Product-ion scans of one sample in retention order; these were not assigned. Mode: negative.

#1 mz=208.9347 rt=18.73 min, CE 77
m/z | 相対強度
:--- | :---
52.1728 | 896
53.0748 | 829
61.2146 | 999
62.7731 | 775
66.5123 | 763

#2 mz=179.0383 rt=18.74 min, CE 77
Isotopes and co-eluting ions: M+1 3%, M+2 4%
m/z | 相対強度
:--- | :---
41.4369 | 831
47.2358 | 990
63.9793 | 815
71.1881 | 849
76.5663 | 864
81.4550 | 798
160.8396 | 854
169.6183 | 999

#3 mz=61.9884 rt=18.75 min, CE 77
m/z | 相対強度
:--- | :---
45.9935 | 71
61.9885 | 999

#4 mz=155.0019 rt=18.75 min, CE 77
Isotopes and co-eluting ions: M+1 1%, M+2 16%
m/z | 相対強度
:--- | :---
41.2194 | 999

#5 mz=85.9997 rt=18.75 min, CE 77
m/z | 相対強度
:--- | :---
40.0068 | 715
85.9999 | 999

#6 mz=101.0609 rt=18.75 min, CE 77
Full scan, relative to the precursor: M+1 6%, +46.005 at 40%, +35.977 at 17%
m/z | 相対強度
:--- | :---
45.5081 | 183
101.0609 | 999

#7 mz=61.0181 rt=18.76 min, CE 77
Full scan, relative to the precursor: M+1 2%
m/z | 相対強度
:--- | :---
60.9932 | 9
61.0181 | 999

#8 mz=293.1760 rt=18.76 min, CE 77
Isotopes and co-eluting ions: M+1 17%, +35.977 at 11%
m/z | 相対強度
:--- | :---
71.0140 | 42
192.1161 | 60
220.1471 | 420
221.1547 | 999
236.1055 | 651
293.1781 | 42

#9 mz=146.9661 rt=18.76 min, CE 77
m/z | 相対強度
:--- | :---
45.9935 | 41
61.9884 | 999

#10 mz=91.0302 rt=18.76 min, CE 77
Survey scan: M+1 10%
m/z | 相対強度
:--- | :---
50.0037 | 424
91.0305 | 999

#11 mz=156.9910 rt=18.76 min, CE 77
m/z | 相対強度
:--- | :---
59.0138 | 999
59.5083 | 181
95.0783 | 224
116.4606 | 207

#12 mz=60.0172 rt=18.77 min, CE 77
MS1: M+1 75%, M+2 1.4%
m/z | 相対強度
:--- | :---
59.9855 | 6
60.0173 | 999

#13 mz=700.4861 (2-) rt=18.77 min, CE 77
m/z | 相対強度
:--- | :---
181.7031 | 361
255.2333 | 526
281.2483 | 999
473.3763 | 358
520.9304 | 412

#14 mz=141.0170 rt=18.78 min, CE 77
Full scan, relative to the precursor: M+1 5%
m/z | 相対強度
:--- | :---
59.0139 | 999

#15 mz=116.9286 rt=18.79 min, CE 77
m/z | 相対強度
:--- | :---
55.9733 | 14
73.0293 | 14
90.0092 | 13
99.9259 | 292
116.9287 | 999

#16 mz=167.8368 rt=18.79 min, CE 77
m/z | 相対強度
:--- | :---
52.6664 | 81
110.4466 | 97
132.8681 | 999
151.4794 | 83

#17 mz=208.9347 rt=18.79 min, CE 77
m/z | 相対強度
:--- | :---
49.8898 | 982
59.0299 | 953
59.5160 | 843
95.7049 | 999

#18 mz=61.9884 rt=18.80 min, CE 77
m/z | 相対強度
:--- | :---
45.9935 | 62
61.9885 | 999

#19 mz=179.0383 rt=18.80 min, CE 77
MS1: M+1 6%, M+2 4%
m/z | 相対強度
:--- | :---
64.8885 | 999
86.9412 | 931
87.9109 | 916
121.1427 | 974
155.1233 | 977

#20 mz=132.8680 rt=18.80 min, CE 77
m/z | 相対強度
:--- | :---
65.0145 | 114
71.0145 | 97
94.8610 | 90
132.8680 | 999

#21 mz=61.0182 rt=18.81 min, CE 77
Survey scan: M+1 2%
m/z | 相対強度
:--- | :---
60.9931 | 13
61.0182 | 999

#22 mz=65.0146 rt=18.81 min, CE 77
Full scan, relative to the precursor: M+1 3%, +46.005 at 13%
m/z | 相対強度
:--- | :---
46.6367 | 15
65.0146 | 999

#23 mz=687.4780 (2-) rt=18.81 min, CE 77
m/z | 相対強度
:--- | :---
164.3545 | 253
214.2523 | 215
253.2172 | 833
255.2324 | 999
256.2363 | 228
281.2479 | 774
551.3491 | 234
823.4297 | 250

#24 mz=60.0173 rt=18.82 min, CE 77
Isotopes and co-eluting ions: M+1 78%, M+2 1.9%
m/z | 相対強度
:--- | :---
59.9855 | 7
60.0173 | 999

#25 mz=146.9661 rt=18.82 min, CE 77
m/z | 相対強度
:--- | :---
61.9885 | 999

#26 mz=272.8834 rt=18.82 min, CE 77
m/z | 相対強度
:--- | :---
52.1297 | 67
52.8715 | 79
56.2236 | 76
99.9259 | 424
116.9288 | 999
141.3266 | 77
155.0968 | 81
210.3961 | 83

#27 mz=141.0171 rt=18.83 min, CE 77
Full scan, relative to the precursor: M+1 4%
m/z | 相対強度
:--- | :---
59.0139 | 999

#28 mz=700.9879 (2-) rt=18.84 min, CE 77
m/z | 相対強度
:--- | :---
152.9959 | 231
155.3295 | 182
238.0459 | 197
253.2175 | 519
255.2333 | 619
281.2475 | 999
312.5639 | 190
738.8550 | 188

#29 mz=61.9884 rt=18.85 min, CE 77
m/z | 相対強度
:--- | :---
45.9935 | 65
61.9885 | 999

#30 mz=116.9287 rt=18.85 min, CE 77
m/z | 相対強度
:--- | :---
99.9259 | 348
116.9287 | 999

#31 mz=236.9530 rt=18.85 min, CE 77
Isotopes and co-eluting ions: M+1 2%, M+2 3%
m/z | 相対強度
:--- | :---
99.9259 | 354
100.9340 | 77
116.9287 | 999

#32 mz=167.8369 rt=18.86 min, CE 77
m/z | 相対強度
:--- | :---
47.0670 | 78
132.8681 | 999
145.5783 | 82
167.8366 | 86

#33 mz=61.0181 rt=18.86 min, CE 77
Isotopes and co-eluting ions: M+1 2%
m/z | 相対強度
:--- | :---
60.9932 | 13
61.0182 | 999

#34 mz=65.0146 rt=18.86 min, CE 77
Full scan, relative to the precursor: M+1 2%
m/z | 相対強度
:--- | :---
44.3052 | 21
65.0146 | 999

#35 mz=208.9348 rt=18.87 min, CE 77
m/z | 相対強度
:--- | :---
66.2001 | 813
77.1689 | 832
97.6230 | 835
100.3692 | 858
161.4132 | 917
189.7233 | 999

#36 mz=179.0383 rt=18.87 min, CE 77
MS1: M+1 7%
m/z | 相対強度
:--- | :---
101.9727 | 979
125.4102 | 939
144.3981 | 996
155.8267 | 999
169.9014 | 887

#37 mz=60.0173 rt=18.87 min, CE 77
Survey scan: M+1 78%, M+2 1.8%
m/z | 相対強度
:--- | :---
59.9856 | 5
60.0173 | 999

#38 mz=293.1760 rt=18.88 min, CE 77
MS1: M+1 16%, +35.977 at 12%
m/z | 相対強度
:--- | :---
71.0141 | 56
192.1161 | 70
220.1471 | 492
221.1549 | 999
236.1056 | 607
293.1794 | 70

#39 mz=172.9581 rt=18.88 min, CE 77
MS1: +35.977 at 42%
m/z | 相対強度
:--- | :---
48.7252 | 48
48.8227 | 44
70.1374 | 42
76.9703 | 276
80.3250 | 55
95.9840 | 46
154.9478 | 999

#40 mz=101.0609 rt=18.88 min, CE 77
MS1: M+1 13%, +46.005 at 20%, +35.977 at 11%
m/z | 相対強度
:--- | :---
95.0897 | 165
101.0611 | 999

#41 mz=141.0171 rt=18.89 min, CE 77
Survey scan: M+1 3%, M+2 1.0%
m/z | 相対強度
:--- | :---
59.0139 | 999

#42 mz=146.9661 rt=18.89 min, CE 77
m/z | 相対強度
:--- | :---
61.9885 | 999

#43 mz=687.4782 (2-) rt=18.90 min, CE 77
m/z | 相対強度
:--- | :---
152.9960 | 359
253.2172 | 724
255.2327 | 999
281.2484 | 577
318.9472 | 220
578.7164 | 243
915.7100 | 241
972.9390 | 246

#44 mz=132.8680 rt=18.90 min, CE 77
m/z | 相対強度
:--- | :---
49.9595 | 71
65.0147 | 137
91.0307 | 99
92.0258 | 72
106.0415 | 123
120.8720 | 72
132.8681 | 999

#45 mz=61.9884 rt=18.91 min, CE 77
m/z | 相対強度
:--- | :---
45.9935 | 62
61.9885 | 999

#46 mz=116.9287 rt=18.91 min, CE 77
m/z | 相対強度
:--- | :---
62.6438 | 15
99.9260 | 358
116.9287 | 999

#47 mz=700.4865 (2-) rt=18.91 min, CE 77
m/z | 相対強度
:--- | :---
253.2179 | 545
255.2328 | 281
281.2496 | 999
281.2834 | 198
282.2510 | 227
476.0196 | 171
1240.7092 | 181
1288.8955 | 195

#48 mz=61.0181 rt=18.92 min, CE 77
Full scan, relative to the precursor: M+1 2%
m/z | 相対強度
:--- | :---
60.9931 | 15
61.0182 | 999

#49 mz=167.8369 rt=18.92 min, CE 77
m/z | 相対強度
:--- | :---
50.2691 | 72
132.8682 | 999
167.8375 | 101

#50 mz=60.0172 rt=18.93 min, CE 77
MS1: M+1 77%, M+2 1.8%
m/z | 相対強度
:--- | :---
59.9854 | 8
60.0173 | 999

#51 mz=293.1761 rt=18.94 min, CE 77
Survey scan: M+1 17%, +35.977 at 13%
m/z | 相対強度
:--- | :---
71.0140 | 65
96.9605 | 47
192.1163 | 61
220.1470 | 545
221.1550 | 999
236.1057 | 659
293.1792 | 68

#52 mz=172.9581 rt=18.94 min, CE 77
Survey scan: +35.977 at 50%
m/z | 相対強度
:--- | :---
40.3097 | 42
42.4698 | 47
65.4551 | 53
76.9702 | 321
79.9910 | 40
146.7216 | 42
154.9476 | 999

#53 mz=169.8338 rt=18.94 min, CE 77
m/z | 相対強度
:--- | :---
40.6059 | 76
41.3129 | 80
46.1590 | 75
76.2425 | 73
85.6918 | 77
132.8686 | 300
134.8657 | 999
140.2437 | 70
169.8339 | 185

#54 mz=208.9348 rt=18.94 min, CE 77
m/z | 相対強度
:--- | :---
59.5072 | 787
70.0746 | 871
94.3627 | 836
121.2668 | 984
130.3880 | 781
137.1181 | 860
153.3088 | 999

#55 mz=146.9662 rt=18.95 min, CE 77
m/z | 相対強度
:--- | :---
45.9937 | 45
61.9885 | 999

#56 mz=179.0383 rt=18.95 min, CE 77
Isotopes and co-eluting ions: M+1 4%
m/z | 相対強度
:--- | :---
49.2165 | 913
72.8615 | 968
88.3000 | 952
117.5683 | 876
145.8606 | 999

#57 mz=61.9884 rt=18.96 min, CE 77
m/z | 相対強度
:--- | :---
45.9935 | 69
61.9884 | 999

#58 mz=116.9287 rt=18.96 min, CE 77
m/z | 相対強度
:--- | :---
73.0296 | 16
85.3563 | 16
99.9260 | 331
116.9288 | 999

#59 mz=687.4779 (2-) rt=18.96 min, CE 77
m/z | 相対強度
:--- | :---
152.9973 | 173
158.0192 | 169
253.2171 | 762
255.2320 | 999
281.2488 | 819
523.5344 | 168

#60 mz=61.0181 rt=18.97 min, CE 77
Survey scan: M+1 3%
m/z | 相対強度
:--- | :---
60.9932 | 16
61.0182 | 999

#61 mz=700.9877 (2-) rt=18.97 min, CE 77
m/z | 相対強度
:--- | :---
151.9561 | 131
152.9967 | 239
172.3621 | 146
203.7753 | 161
223.2237 | 175
253.2178 | 447
255.2330 | 486
281.2486 | 999
776.2883 | 153
798.7267 | 211

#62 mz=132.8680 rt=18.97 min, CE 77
m/z | 相対強度
:--- | :---
59.4978 | 85
97.1217 | 85
132.8681 | 999

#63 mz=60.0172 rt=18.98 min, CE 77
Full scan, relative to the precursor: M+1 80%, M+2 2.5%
m/z | 相対強度
:--- | :---
59.9855 | 8
60.0173 | 999

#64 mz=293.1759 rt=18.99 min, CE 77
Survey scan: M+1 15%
m/z | 相対強度
:--- | :---
71.0140 | 46
192.1164 | 42
220.1470 | 466
221.1548 | 999
236.1056 | 651
293.1791 | 61

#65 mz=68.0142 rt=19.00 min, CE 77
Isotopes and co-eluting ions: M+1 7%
m/z | 相対強度
:--- | :---
50.0037 | 945
68.0144 | 999

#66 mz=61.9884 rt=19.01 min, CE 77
m/z | 相対強度
:--- | :---
45.9935 | 66
61.9884 | 999

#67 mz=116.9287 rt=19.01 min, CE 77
m/z | 相対強度
:--- | :---
99.9260 | 364
116.9287 | 999

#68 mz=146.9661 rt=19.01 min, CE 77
m/z | 相対強度
:--- | :---
61.9885 | 999

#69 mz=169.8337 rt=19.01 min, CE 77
m/z | 相対強度
:--- | :---
84.0500 | 68
132.8682 | 367
134.8658 | 999
169.8348 | 91

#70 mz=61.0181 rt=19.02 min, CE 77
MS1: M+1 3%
m/z | 相対強度
:--- | :---
60.9933 | 12
61.0182 | 999

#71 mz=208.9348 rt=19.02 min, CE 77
m/z | 相対強度
:--- | :---
49.4464 | 690
51.0464 | 733
52.3564 | 729
52.8466 | 759
76.1807 | 999
83.9693 | 770
137.3453 | 769
139.7325 | 791

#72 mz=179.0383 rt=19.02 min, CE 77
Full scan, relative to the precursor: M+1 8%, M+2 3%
m/z | 相対強度
:--- | :---
46.4172 | 863
48.5714 | 854
48.7972 | 896
50.3487 | 962
114.7304 | 999

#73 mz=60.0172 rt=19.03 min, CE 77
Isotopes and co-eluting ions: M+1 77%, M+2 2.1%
m/z | 相対強度
:--- | :---
59.9855 | 14
60.0173 | 999

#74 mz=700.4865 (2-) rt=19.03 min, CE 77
m/z | 相対強度
:--- | :---
253.2168 | 610
255.2332 | 389
281.2494 | 999

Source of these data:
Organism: Escherichia coli
MS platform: Thermo Orbitrap Exploris 240
Material: bacterial cell pellet
Treatment: untreated growth control
Time: 0 h
Strain: clinical isolate
Study: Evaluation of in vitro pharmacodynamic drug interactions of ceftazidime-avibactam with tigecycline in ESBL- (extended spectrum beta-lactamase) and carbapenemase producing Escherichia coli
